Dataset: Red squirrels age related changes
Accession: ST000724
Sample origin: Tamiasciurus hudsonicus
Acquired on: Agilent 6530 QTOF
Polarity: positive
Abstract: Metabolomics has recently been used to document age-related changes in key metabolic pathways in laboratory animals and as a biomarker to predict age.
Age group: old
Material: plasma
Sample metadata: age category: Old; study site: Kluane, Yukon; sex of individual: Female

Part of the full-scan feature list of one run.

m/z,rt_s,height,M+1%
295.227,1296,1.3e5,18
641.439,1296,5.8e4,40
379.247,1296,4.2e4,27
468.310,1299,7.9e4,26
490.292,1299,2.6e4,27
503.335,1299,3.2e4,31
319.225,1300,1.7e5,19
279.233,1300,1.2e5,18
317.210,1301,3.1e5,19
611.429,1301,2.6e4,42
295.228,1302,1.4e5,19
277.217,1302,3.1e4,20
335.220,1302,5.8e4,19
739.512,1303,2.5e4,44
580.274,1303,2.4e4,33
379.247,1303,9.4e4,23
387.291,1304,1.6e5,27
867.599,1304,1.4e5,52
845.617,1304,7.1e4,54
369.280,1304,5.5e4,29
440.339,1304,5.0e4,31
405.299,1304,3.2e4,28
232.169,1304,2.3e4,20
445.295,1304,2.2e5,27
231.133,1304,2.4e4,30
373.236,1305,5.5e4,-
309.205,1307,2.1e5,18
199.169,1307,2.8e4,15
321.241,1309,1.5e5,19
380.255,1310,5.5e4,22
347.221,1311,9.1e5,21
325.238,1311,9.2e4,21
307.228,1311,6.2e4,21
379.246,1311,6.2e4,-
342.265,1311,3.6e4,-
518.325,1312,1.4e5,28
385.204,1312,8.4e4,19
363.221,1312,6.9e4,20
540.307,1312,4.6e4,29
482.325,1312,2.6e4,31
428.375,1313,7.4e4,25
780.429,1315,1.0e5,-
795.388,1315,2.3e4,-
431.315,1317,2.3e4,31
373.236,1318,4.2e4,23
125.986,1318,7.0e4,-
375.251,1318,2.3e4,26
898.540,1319,2.1e4,52
542.323,1320,3.4e5,28
279.647,1320,7.6e4,31
520.341,1321,1.2e6,29
539.313,1321,2.3e4,59
544.339,1322,1.5e5,30
482.325,1323,2.3e5,26
504.306,1323,6.4e4,26
566.321,1323,3.3e4,34
478.293,1323,3.3e4,27
347.220,1324,8.2e4,21
385.292,1324,2.1e4,24
84.960,1325,2.8e4,-
416.375,1325,9.9e4,26
429.320,1326,8.9e4,24
246.185,1326,3.2e4,18
868.530,1326,2.5e4,45
846.548,1326,2.4e4,45
337.236,1326,2.2e4,19
321.241,1326,1.1e5,19
866.517,1326,4.6e4,48
281.247,1326,3.0e4,20
143.959,1326,2.3e4,-
473.345,1327,1.1e5,27
468.389,1327,2.3e4,29
517.371,1327,6.0e4,29
279.647,1328,8.0e4,35
542.323,1328,5.8e5,28
539.313,1328,7.0e4,59
798.977,1328,3.1e4,89
548.300,1328,2.5e4,57
520.341,1329,3.6e6,31
544.341,1330,4.2e5,28
566.323,1330,5.6e4,34
283.263,1330,2.3e4,21
561.397,1330,2.3e4,33
478.298,1331,4.5e4,33
496.341,1332,1.3e6,28
518.323,1332,2.7e5,26
991.673,1332,1.4e5,55
323.256,1332,4.1e4,18
267.647,1332,4.2e4,28
668.413,1332,3.8e4,35
508.340,1333,4.0e4,31
866.514,1333,6.7e4,47
844.532,1333,6.5e4,44
393.231,1333,2.3e4,26
415.213,1334,7.4e4,22
618.376,1334,3.3e4,34
864.502,1334,8.3e4,47
842.518,1335,9.2e4,49
546.359,1335,3.2e4,34
293.248,1335,3.1e4,23
